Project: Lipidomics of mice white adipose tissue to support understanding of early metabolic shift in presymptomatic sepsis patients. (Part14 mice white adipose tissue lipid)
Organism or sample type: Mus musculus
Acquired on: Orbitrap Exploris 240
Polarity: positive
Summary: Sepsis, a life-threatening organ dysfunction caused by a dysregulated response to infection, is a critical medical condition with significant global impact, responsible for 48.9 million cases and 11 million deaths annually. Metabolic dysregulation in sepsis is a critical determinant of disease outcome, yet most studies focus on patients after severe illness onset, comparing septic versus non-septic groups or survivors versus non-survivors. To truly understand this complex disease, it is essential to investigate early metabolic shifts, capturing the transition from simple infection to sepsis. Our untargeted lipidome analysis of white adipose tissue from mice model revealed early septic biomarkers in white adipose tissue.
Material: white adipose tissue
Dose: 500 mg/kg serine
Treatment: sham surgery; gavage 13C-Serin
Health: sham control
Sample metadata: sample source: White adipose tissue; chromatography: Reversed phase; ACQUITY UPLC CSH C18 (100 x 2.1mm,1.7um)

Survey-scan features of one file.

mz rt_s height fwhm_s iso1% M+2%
241.215 32 1.5e6 3 - -
362.759 33 3.9e6 3 - -
521.335 33 3.5e6 2 - -
256.850 33 2.9e6 3 36 -
235.185 33 2.9e6 3 29 -
265.196 33 2.4e6 3 - -
469.364 33 2.4e6 3 38 -
441.332 33 2.4e6 3 26 -
315.204 33 1.5e6 3 55 -
406.785 33 1.4e6 3 41 -
456.793 33 1.4e6 4 - -
529.385 33 1.1e6 3 - -
258.170 33 3.9e5 3 - -
585.374 33 3.3e6 3 - -
246.206 33 3.0e6 3 - -
322.212 33 1.3e6 3 - -
239.248 33 1.2e6 3 - -
293.191 33 9.5e5 3 - -
388.254 34 2.9e6 3 - -
629.401 34 2.6e6 3 36 -
476.307 34 2.0e6 3 - -
327.201 34 1.6e6 3 - -
520.333 34 1.5e6 3 - -
239.149 35 3.9e6 2 - -
344.228 35 3.1e6 2 - -
643.417 35 1.5e6 3 - -
434.780 35 1.3e6 2 - -
463.801 35 8.4e5 3 - -
222.108 36 2.2e6 5 - -
416.228 36 1.9e6 6 - -
358.259 37 4.6e6 3 - -
227.448 37 2.1e6 6 - -
227.453 37 3.0e6 5 - -
241.093 37 2.8e6 3 - -
298.217 38 4.1e6 4 - -
375.210 38 1.9e6 5 - -
224.084 39 1.7e6 4 - -
221.074 39 3.1e6 5 - -
574.285 39 1.4e6 4 - -
367.269 40 2.2e6 5 - -
292.263 40 1.6e6 5 - -
442.337 40 2.6e6 5 - -
724.966 40 2.1e6 11 70 -
483.646 41 1.2e6 3 123 -
668.452 41 8.5e5 4 - -
498.804 42 4.5e6 4 49 -
228.196 42 3.2e6 4 - -
996.600 42 2.4e6 10 - -
348.201 42 2.1e6 5 - -
304.175 42 3.0e6 5 - -
613.351 42 2.5e6 3 - -
439.101 42 2.3e6 4 - -
287.149 42 2.0e6 3 - -
441.100 42 1.0e6 3 - -
627.385 43 2.5e6 7 - -
308.028 43 1.9e6 5 - -
587.312 44 3.8e6 3 - -
297.106 44 2.5e6 4 - -
477.380 44 2.2e6 5 - -
263.085 44 1.7e6 4 - -
486.266 44 1.4e6 6 - -
851.397 44 3.5e6 3 68 -
281.111 44 3.4e6 4 - -
547.279 44 2.1e6 3 - -
441.208 44 1.5e6 4 - -
279.123 44 1.4e6 4 - -
446.253 45 4.1e6 5 24 -
516.332 45 4.0e6 4 32 -
736.354 45 3.5e6 4 51 -
472.290 45 3.5e6 5 - -
341.089 45 2.4e6 3 - -
473.264 45 2.3e6 5 - -
483.249 45 2.1e6 4 - -
680.292 45 1.7e6 3 - -
277.107 45 1.6e6 4 - -
500.301 45 1.0e6 4 - -
388.394 45 9.1e5 19 - -
227.454 45 8.4e5 3 - -
223.064 46 3.2e6 4 - -
640.393 46 2.6e6 3 57 -
297.133 46 1.9e6 5 - -
540.362 46 1.3e6 7 - -
516.296 46 1.2e6 5 - -
431.206 46 9.2e5 3 - -
208.072 46 3.9e6 4 - -
514.297 46 1.8e6 6 - -
546.270 46 1.5e6 3 - -
997.604 46 1.2e6 8 80 -
443.207 46 1.0e6 2 - -
277.083 46 9.6e5 3 - -
530.311 47 1.9e6 3 - -
483.646 47 1.7e6 3 59 -
602.332 47 1.4e6 3 - -
228.268 47 9.0e5 3 - -
474.250 47 8.5e5 3 - -
295.101 48 1.6e6 4 - -
357.023 48 7.1e5 3 - -
540.697 48 6.6e5 4 - -
429.227 48 9.4e5 3 - -
487.180 48 5.1e5 3 - -
355.070 49 1.7e6 4 32 16
317.130 49 1.4e6 3 29 -
471.185 49 9.5e5 3 - -
362.188 49 8.6e5 3 - -
214.253 49 5.4e5 4 - -
376.204 49 3.9e5 3 - -
219.187 49 3.9e5 3 - -
386.254 49 3.7e5 4 - -
339.112 49 3.3e5 3 - -
335.132 50 9.9e5 5 23 -
369.227 50 3.7e5 7 - -
381.120 50 3.6e5 3 - -
755.469 50 7.5e5 5 44 -
472.306 51 1.6e6 3 41 -
399.217 51 6.5e5 4 32 -
253.180 51 5.9e5 3 - -
209.154 51 4.8e5 5 - -
449.327 51 4.5e5 4 61 -
471.340 51 4.0e5 4 - -
880.620 51 4.0e5 5 64 -
454.317 51 3.8e5 3 - -
493.353 51 3.7e5 4 55 -
288.290 52 2.9e6 6 17 -
307.032 52 1.2e6 4 12 55
533.285 52 9.9e5 4 28 -
283.126 52 8.7e5 5 16 -
836.594 52 7.5e5 4 42 -
551.136 52 7.4e5 2 - -
263.128 52 5.1e5 4 - -
427.314 52 5.1e5 5 35 -
477.223 52 5.0e5 4 - -
348.059 52 3.8e5 4 - -
567.364 52 3.1e6 4 36 -
414.228 52 1.3e6 3 - -
339.152 52 1.2e6 7 25 -
792.568 52 1.2e6 5 37 14
371.198 52 9.3e5 3 19 -
460.197 52 6.9e5 5 32 -
442.258 52 5.1e5 3 - -
398.204 52 4.5e5 4 - -
444.290 52 4.2e5 2 20 -
304.300 52 3.7e5 5 - -
422.224 52 3.5e5 3 - -
297.082 53 2.0e6 3 - -
748.542 53 1.9e6 5 37 11
299.062 53 1.6e6 3 17 12
225.043 53 1.0e6 3 - -
331.217 53 8.9e5 3 25 -
224.062 53 7.0e5 3 - -
225.060 53 6.1e5 3 - -
337.075 53 5.9e5 3 - -
430.259 53 4.8e5 3 28 -
298.082 53 3.5e5 4 - -
281.051 53 3.4e5 5 - -
704.516 54 2.7e6 5 42 13
478.236 54 1.6e6 3 32 32
640.895 54 1.5e6 6 - -
450.204 54 1.5e6 3 25 34
492.251 54 6.6e5 3 28 -
866.555 54 6.3e5 11 70 -
552.353 54 4.9e5 3 29 -
251.128 54 4.2e5 3 - -
428.280 54 3.7e5 3 - -
434.032 54 3.3e5 6 - -
660.489 54 3.1e6 5 38 10
255.159 54 1.8e6 3 13 -
297.206 54 1.2e6 3 15 -
265.079 54 9.6e5 4 15 -
578.039 54 9.5e5 10 98 -
313.083 54 8.8e5 4 19 -
314.233 54 7.6e5 3 - -
427.264 54 5.0e5 5 - -
616.463 55 4.0e6 5 36 9
370.295 55 1.2e6 3 23 -
478.322 55 8.8e5 4 30 -
500.361 55 4.5e5 5 54 -
572.437 55 4.0e6 5 32 7
350.173 55 1.2e6 3 18 35
416.119 55 7.0e5 7 26 -
478.348 55 7.0e5 5 45 -
384.192 56 6.1e5 3 19 -
528.411 57 4.0e6 5 29 6
850.609 57 9.2e5 5 43 12
456.335 57 7.2e5 5 69 -
434.322 57 7.0e5 5 43 -
894.636 57 5.3e5 5 49 15
468.389 57 4.0e5 6 34 -
512.416 57 4.0e5 5 33 -
329.172 57 3.6e5 3 - -
484.384 58 4.0e6 5 26 6
806.584 58 1.4e6 5 47 17
328.357 58 5.9e5 3 31 -
292.166 58 3.5e5 3 - -
302.305 58 2.0e6 3 19 -
440.358 59 3.5e6 5 26 4
762.557 59 2.5e6 5 39 13
503.114 59 1.3e6 5 29 11
457.252 59 6.8e5 3 40 -
412.309 59 4.8e5 5 38 -
565.036 59 3.7e5 5 34 63
